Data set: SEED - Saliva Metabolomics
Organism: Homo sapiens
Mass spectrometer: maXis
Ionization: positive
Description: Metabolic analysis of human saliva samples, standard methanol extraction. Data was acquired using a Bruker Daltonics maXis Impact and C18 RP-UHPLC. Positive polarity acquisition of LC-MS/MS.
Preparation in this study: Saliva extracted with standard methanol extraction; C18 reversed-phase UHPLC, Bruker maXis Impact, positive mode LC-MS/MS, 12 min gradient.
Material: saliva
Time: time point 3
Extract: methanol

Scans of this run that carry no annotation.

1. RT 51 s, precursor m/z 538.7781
(70.066,183), (127.086,999), (128.090,85), (129.102,174), (147.077,104), (155.081,921), (156.084,95), (195.112,82), (226.118,363), (244.129,370), (252.135,111), (283.141,144), (323.172,62), (340.163,143), (413.216,75), (437.177,64), (461.740,180), (462.243,125)

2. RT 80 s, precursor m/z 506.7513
(70.065,123), (127.085,232), (155.081,198), (156.084,44), (244.129,55), (252.135,52), (394.189,45), (421.197,46), (434.214,50), (442.723,298), (443.231,111), (443.722,44), (483.749,51), (484.240,61), (484.738,77), (498.233,79), (499.238,46), (506.751,999)

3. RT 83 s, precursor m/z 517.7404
(155.081,145), (251.109,93), (266.111,76), (372.159,96), (372.666,73), (396.184,134), (450.709,75), (454.218,81), (471.229,85), (496.729,106), (506.221,119), (509.229,174), (509.730,109), (510.228,100), (514.730,223), (515.237,132), (515.733,103), (517.741,999)

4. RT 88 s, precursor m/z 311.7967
(70.067,67), (97.075,63), (127.085,85), (131.003,70), (155.080,70), (180.088,999), (181.089,70), (189.056,79), (211.079,89), (236.076,55), (245.058,68), (246.080,103), (250.082,67), (253.171,55), (254.080,130), (288.118,63), (294.079,54), (302.111,64)

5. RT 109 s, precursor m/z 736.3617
(110.071,188), (197.103,93), (214.130,102), (257.123,88), (258.108,116), (275.134,56), (412.197,63), (496.260,67), (585.306,87), (585.800,61), (599.300,89), (599.801,67), (607.810,110), (663.327,112), (663.826,118), (727.852,127), (728.355,111), (736.361,999)

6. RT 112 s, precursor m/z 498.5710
(70.066,180), (110.072,64), (112.087,86), (115.085,100), (127.086,999), (155.081,764), (156.085,75), (195.114,86), (197.102,134), (214.129,70), (226.120,228), (244.128,349), (252.135,66), (370.193,62), (418.720,167), (419.228,72), (479.242,105), (496.257,112)

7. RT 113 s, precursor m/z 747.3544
(115.088,59), (197.105,144), (198.111,30), (214.130,85), (241.080,25), (520.558,27), (610.287,35), (660.826,37), (665.827,24), (683.330,72), (683.814,34), (684.324,40), (724.848,46), (725.350,28), (738.834,121), (739.332,33), (739.843,29), (747.353,999)

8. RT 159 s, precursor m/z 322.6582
(83.060,40), (93.045,73), (110.072,999), (111.074,60), (129.102,54), (136.075,103), (148.086,40), (152.083,48), (165.056,41), (176.082,54), (176.119,123), (179.091,36), (194.091,68), (197.103,54), (225.098,54), (231.124,117), (239.114,37), (277.142,38)

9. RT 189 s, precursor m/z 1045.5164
(127.086,180), (155.082,239), (213.123,999), (214.124,187), (226.119,518), (243.146,126), (270.146,265), (283.140,224), (297.156,245), (354.179,433), (451.231,288), (495.258,613), (496.259,224), (676.347,115), (733.364,108), (747.383,190), (945.476,246), (946.486,191)

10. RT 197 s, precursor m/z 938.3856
(86.097,178), (175.120,188), (185.165,999), (186.167,130), (213.159,429), (304.163,206), (433.203,280), (548.232,774), (549.234,123), (661.316,244), (783.320,148), (808.381,313), (832.315,121), (832.808,156), (889.400,210), (889.898,156), (936.442,132), (938.382,787)

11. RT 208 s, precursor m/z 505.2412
(86.097,121), (110.069,53), (120.079,60), (129.101,118), (195.114,54), (213.088,50), (233.166,47), (241.085,48), (254.148,50), (327.671,71), (505.241,999)

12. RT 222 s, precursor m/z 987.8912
(86.097,224), (203.139,203), (298.178,130), (500.308,194), (582.251,220), (780.793,144), (828.332,122), (837.334,121), (894.380,120), (938.400,798), (938.903,725), (939.399,443), (939.906,187), (941.409,931), (941.912,999), (942.411,412), (942.905,138), (987.891,635)

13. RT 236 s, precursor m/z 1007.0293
(116.069,25), (136.073,36), (212.141,28), (226.121,23), (227.121,27), (244.130,40), (258.120,25), (263.139,39), (268.142,23), (323.170,25), (389.180,30), (585.301,95), (586.293,31), (762.903,22), (826.378,27), (998.509,24), (1005.487,26), (1007.031,999)

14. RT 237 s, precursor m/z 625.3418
(386.730,43), (413.975,31), (477.991,53), (540.006,108), (558.016,37), (622.028,999), (623.032,267)

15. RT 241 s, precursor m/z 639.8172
(120.082,39), (136.077,52), (263.139,195), (323.173,31), (333.063,999), (334.066,117), (533.305,32)

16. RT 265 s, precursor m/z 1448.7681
(341.183,66), (420.226,65), (438.236,278), (439.238,73), (535.288,429), (536.292,124), (614.330,155), (615.335,61), (632.341,274), (633.345,92), (729.394,999), (730.396,421), (731.400,102), (876.463,102), (877.464,63), (1259.006,67), (1259.338,67), (1259.668,56)

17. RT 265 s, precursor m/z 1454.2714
(341.183,62), (420.226,51), (438.235,223), (535.288,391), (536.292,132), (614.329,130), (615.336,54), (632.342,262), (633.344,105), (729.393,999), (730.398,412), (731.400,136), (876.461,102), (877.468,53), (1259.002,62), (1259.340,62), (1259.668,59), (1454.266,374)

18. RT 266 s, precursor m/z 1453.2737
(341.183,69), (420.226,57), (438.236,266), (439.238,81), (535.289,416), (536.291,153), (614.330,157), (615.334,57), (632.341,308), (633.343,104), (729.394,999), (730.397,473), (731.402,123), (876.462,118), (1259.006,52), (1259.341,70), (1259.675,54), (1260.003,55)

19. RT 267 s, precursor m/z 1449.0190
(341.183,51), (420.226,60), (438.236,256), (439.239,57), (517.279,47), (535.289,380), (536.292,123), (614.330,132), (615.333,49), (632.342,266), (633.343,96), (729.394,999), (730.397,374), (731.401,98), (876.463,95), (1259.000,57), (1259.336,70), (1259.672,51)

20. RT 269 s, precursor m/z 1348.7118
(341.184,131), (438.235,368), (535.289,377), (536.294,180), (614.333,180), (632.338,304), (729.392,999), (730.395,404), (1006.548,153), (1015.531,239), (1016.038,394), (1016.538,199), (1017.041,141), (1121.591,219), (1121.925,227), (1122.267,195), (1306.704,168), (1307.206,231)

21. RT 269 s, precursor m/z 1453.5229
(226.118,61), (341.181,60), (420.225,74), (438.234,290), (439.238,81), (517.286,60), (535.289,494), (536.294,142), (614.329,148), (615.336,62), (632.340,242), (633.341,142), (729.393,999), (730.397,427), (731.402,149), (876.461,101), (1259.337,61), (1259.667,75)

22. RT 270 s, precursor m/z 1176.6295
(187.070,221), (268.165,162), (300.120,261), (323.171,185), (339.201,169), (341.184,177), (413.203,195), (438.235,486), (439.237,156), (535.287,658), (614.329,277), (632.338,409), (633.352,183), (662.366,169), (729.393,999), (730.393,436), (876.458,203), (1024.520,182)

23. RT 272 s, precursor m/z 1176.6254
(187.073,168), (195.112,177), (226.119,188), (300.116,269), (339.203,209), (420.222,217), (438.234,455), (439.236,164), (517.276,182), (535.289,520), (614.329,373), (632.337,252), (681.863,164), (729.394,999), (730.391,434), (940.520,175), (1024.534,162), (1121.603,166)

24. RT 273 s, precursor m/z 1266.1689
(167.118,100), (195.113,116), (438.236,437), (439.237,102), (535.287,558), (536.289,141), (614.329,225), (632.342,316), (633.346,119), (662.362,100), (696.370,363), (697.370,149), (729.392,999), (730.396,353), (860.447,99), (1018.532,159), (1024.523,170), (1025.526,121)

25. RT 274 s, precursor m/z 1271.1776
(195.112,164), (302.151,163), (438.234,435), (535.289,560), (536.291,170), (614.328,254), (632.339,355), (696.370,563), (697.375,242), (729.393,999), (730.396,466), (1018.533,216), (1024.528,186), (1121.257,180), (1121.592,370), (1121.924,349), (1122.258,234), (1122.590,173)

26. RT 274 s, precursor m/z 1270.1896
(195.112,185), (438.235,449), (439.239,150), (535.288,529), (536.289,153), (614.329,220), (632.340,349), (633.342,132), (696.371,479), (697.375,200), (729.392,999), (730.394,490), (731.399,133), (1018.535,177), (1024.528,173), (1121.591,263), (1121.922,275), (1122.255,167)

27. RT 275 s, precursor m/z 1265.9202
(167.118,114), (195.113,188), (438.234,427), (517.279,110), (535.288,546), (536.290,174), (614.330,279), (632.340,363), (633.345,117), (662.363,117), (696.371,439), (697.375,194), (729.394,999), (730.397,363), (876.461,129), (1018.533,179), (1024.529,160), (1210.150,109)

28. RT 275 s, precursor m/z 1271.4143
(438.236,415), (535.286,727), (536.292,176), (614.331,261), (632.341,466), (696.373,619), (697.377,235), (729.393,999), (730.395,476), (876.461,156), (1018.535,277), (1019.545,164), (1024.529,279), (1121.255,232), (1121.592,441), (1121.925,435), (1122.261,313), (1122.596,172)

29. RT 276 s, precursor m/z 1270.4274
(167.117,168), (195.114,168), (438.234,548), (535.288,563), (536.293,223), (614.331,241), (632.340,292), (696.372,550), (697.380,246), (729.391,999), (730.396,437), (731.395,155), (860.951,169), (1018.535,209), (1024.528,239), (1121.587,297), (1121.920,295), (1122.264,173)

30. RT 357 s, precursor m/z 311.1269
(142.939,999), (144.937,43), (268.265,579), (269.272,141), (311.128,181)

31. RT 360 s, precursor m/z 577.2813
(142.938,209), (311.127,999), (312.129,130), (313.130,36), (329.136,35)

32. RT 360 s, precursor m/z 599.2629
(142.939,192), (311.126,999), (312.129,164), (313.124,107), (329.136,43), (599.261,60)

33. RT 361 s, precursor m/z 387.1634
(136.921,999), (138.918,30), (154.932,715), (172.944,444), (190.953,202), (210.886,40), (243.165,37), (305.109,205), (323.120,126), (324.125,37), (341.130,321), (342.135,36), (359.141,86), (360.146,32)

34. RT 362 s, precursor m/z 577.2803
(142.938,280), (311.126,999), (312.131,190), (313.121,47), (329.135,47)

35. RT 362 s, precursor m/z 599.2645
(142.938,197), (311.126,999), (312.130,143), (313.126,95), (329.138,45), (599.265,60)

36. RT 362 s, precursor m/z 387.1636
(136.921,999), (154.932,608), (172.941,408), (174.939,32), (190.952,157), (192.879,46), (243.162,57), (272.838,35), (290.844,36), (305.111,184), (323.119,280), (325.117,34), (341.130,331), (359.139,128), (377.152,37)

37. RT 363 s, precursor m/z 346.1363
(136.922,999), (154.932,598), (156.928,41), (172.942,455), (190.955,185), (208.962,54), (261.174,70), (305.107,58), (323.119,79)

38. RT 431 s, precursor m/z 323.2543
(184.208,145), (186.221,999)

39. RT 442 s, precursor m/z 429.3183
(135.002,37), (311.296,202), (427.207,46), (429.319,999)

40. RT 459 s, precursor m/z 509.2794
(453.218,156), (509.279,999)

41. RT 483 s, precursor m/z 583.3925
(331.206,42), (447.298,44), (583.392,999)

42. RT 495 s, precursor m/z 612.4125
(447.293,61), (497.255,48), (505.327,42), (612.414,999)

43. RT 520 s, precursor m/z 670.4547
(138.057,46), (140.078,42), (264.270,101), (309.164,57), (311.289,42), (312.300,67), (447.293,57), (505.335,65), (670.454,999)

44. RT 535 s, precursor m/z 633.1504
(223.064,149), (225.060,56), (266.999,57), (281.050,52), (283.049,43), (285.012,64), (286.009,58), (287.007,44), (299.063,97), (301.059,100), (355.069,144), (356.073,138), (357.069,258), (358.069,89), (359.030,54), (361.029,52), (371.103,43), (633.148,999)

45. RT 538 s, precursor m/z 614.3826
(115.087,165), (126.054,95), (138.055,640), (144.067,55), (168.065,281), (186.076,68), (204.085,114), (252.268,101), (264.270,999), (265.272,167), (282.276,126), (351.300,56), (352.293,54), (369.311,99), (502.501,74), (520.510,115), (521.510,66), (611.532,88)

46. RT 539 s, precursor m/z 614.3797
(115.086,188), (133.098,72), (138.055,562), (139.059,82), (144.067,99), (168.064,314), (186.075,101), (204.087,251), (252.268,150), (264.269,999), (265.271,158), (282.282,140), (351.301,94), (352.291,101), (520.507,110), (521.507,74), (611.528,104), (612.534,68)

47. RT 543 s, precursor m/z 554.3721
(90.976,55), (197.076,49), (309.278,81), (550.633,70), (551.632,999), (552.633,224), (554.373,270)

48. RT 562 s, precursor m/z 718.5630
(124.999,40), (142.938,40), (184.074,999), (185.076,53), (282.278,138), (310.311,46), (311.257,37), (339.290,96), (575.504,129), (576.506,47), (577.520,126), (578.523,61), (718.573,63)

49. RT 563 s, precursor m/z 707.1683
(184.073,154), (223.063,85), (224.064,48), (225.057,54), (285.011,43), (299.062,72), (300.062,43), (301.058,52), (343.016,36), (355.071,135), (356.071,112), (357.068,147), (358.067,48), (360.027,39), (361.027,51), (373.099,42), (431.083,75), (707.169,999)

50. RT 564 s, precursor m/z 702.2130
(184.073,138), (223.064,394), (225.043,204), (266.998,112), (281.052,193), (285.010,251), (297.083,97), (299.062,350), (300.063,106), (341.018,193), (355.070,999), (356.070,345), (357.068,165), (359.030,336), (360.027,103), (371.102,205), (429.088,231), (430.090,102)

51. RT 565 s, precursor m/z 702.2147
(149.044,207), (184.073,923), (223.064,497), (225.044,223), (281.050,170), (285.010,292), (299.063,392), (300.064,166), (341.020,203), (355.070,999), (356.073,440), (357.069,284), (359.030,437), (360.029,251), (371.102,251), (429.087,139), (563.537,160), (700.655,144)

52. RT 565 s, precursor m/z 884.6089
(184.073,16), (283.020,15), (305.980,7), (884.607,999)

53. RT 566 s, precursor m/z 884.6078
(184.073,19), (207.997,6), (283.020,25), (305.981,11), (341.306,8), (365.103,5), (603.536,7), (605.559,6), (627.537,10), (722.561,6), (881.487,6), (884.608,999)

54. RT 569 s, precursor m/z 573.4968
(164.922,26), (264.272,24), (571.454,22), (573.496,999)

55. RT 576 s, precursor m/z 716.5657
(184.073,534), (252.269,205), (253.271,33), (264.269,999), (265.272,211), (272.257,43), (282.280,164), (506.494,69), (507.497,32), (518.494,224), (519.496,102), (520.506,55), (536.504,134), (537.505,63), (575.504,175), (576.509,88), (698.557,64), (699.562,36)

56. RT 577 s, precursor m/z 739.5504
(120.966,38), (125.000,54), (146.982,48), (164.008,50), (184.074,999), (185.078,72), (282.278,106), (306.281,34), (308.295,96), (337.274,37), (339.288,43), (597.488,35), (601.522,46), (603.534,32), (681.483,40), (739.554,794)

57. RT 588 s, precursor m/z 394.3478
(134.096,129), (184.071,82), (184.889,47), (323.264,29), (379.319,31), (394.348,999)

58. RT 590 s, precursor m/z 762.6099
(184.073,999), (185.077,70), (264.270,37), (282.280,114), (300.290,51), (582.547,172), (583.548,85), (600.555,59), (601.556,43), (760.581,32)

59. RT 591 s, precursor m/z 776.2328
(184.073,999), (185.077,75), (223.064,213), (225.043,105), (266.999,62), (281.051,124), (285.011,151), (299.062,218), (300.062,119), (341.018,130), (355.071,649), (356.071,209), (357.067,125), (359.029,193), (360.029,64), (371.103,154), (372.101,64), (429.087,114)

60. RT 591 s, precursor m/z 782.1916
(184.073,999), (185.076,58), (357.069,31), (782.189,251)

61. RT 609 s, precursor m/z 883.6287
(305.986,66), (309.277,198), (310.281,61), (342.770,68), (883.628,999)

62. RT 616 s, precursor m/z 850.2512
(223.064,247), (267.000,80), (281.052,172), (285.010,151), (299.062,367), (341.018,159), (355.070,999), (356.069,300), (357.068,213), (359.029,266), (360.029,97), (361.029,81), (371.101,360), (372.103,148), (373.094,79), (429.090,209), (430.090,125), (445.120,114)

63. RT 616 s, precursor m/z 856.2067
(184.076,106), (224.065,115), (266.998,99), (281.048,91), (285.012,89), (286.012,122), (300.063,106), (341.017,94), (355.071,273), (356.075,381), (357.070,411), (358.067,170), (360.033,118), (361.032,94), (373.093,90), (431.087,124), (432.094,120), (856.209,999)

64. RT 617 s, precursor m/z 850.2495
(149.047,82), (184.074,267), (223.066,162), (266.997,87), (281.051,113), (285.011,232), (297.084,173), (299.060,449), (341.017,105), (355.069,999), (356.070,325), (357.066,111), (359.031,261), (371.101,445), (372.108,137), (429.089,302), (430.090,133), (848.614,185)

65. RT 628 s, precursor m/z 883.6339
(309.282,153), (310.283,53), (883.632,999)

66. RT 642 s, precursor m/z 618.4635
(80.947,51), (82.946,45), (193.086,37), (196.865,46), (393.963,55), (413.976,44), (415.970,38), (455.982,41), (457.988,33), (477.987,64), (540.004,108), (558.022,37), (560.502,999), (561.504,404), (562.513,53), (615.452,37), (615.553,74), (616.577,97)

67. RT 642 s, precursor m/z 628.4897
(179.068,42), (179.106,58), (280.262,44), (560.503,999), (561.504,469), (562.497,83), (625.511,49)

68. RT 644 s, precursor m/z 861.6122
(190.899,25), (309.280,231), (747.493,24), (861.618,999)

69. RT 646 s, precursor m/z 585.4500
(80.946,43), (306.280,40), (308.305,27), (529.390,79), (530.387,54), (583.502,68), (585.449,999)

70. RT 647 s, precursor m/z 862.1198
(216.924,32), (309.280,136), (862.120,999)

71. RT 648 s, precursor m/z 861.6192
(265.257,28), (309.278,195), (310.281,45), (859.147,23), (861.618,999)

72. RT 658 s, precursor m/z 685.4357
(562.517,13), (685.437,999)

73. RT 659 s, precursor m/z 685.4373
(685.437,999)

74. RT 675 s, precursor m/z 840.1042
(309.281,100), (840.108,999)
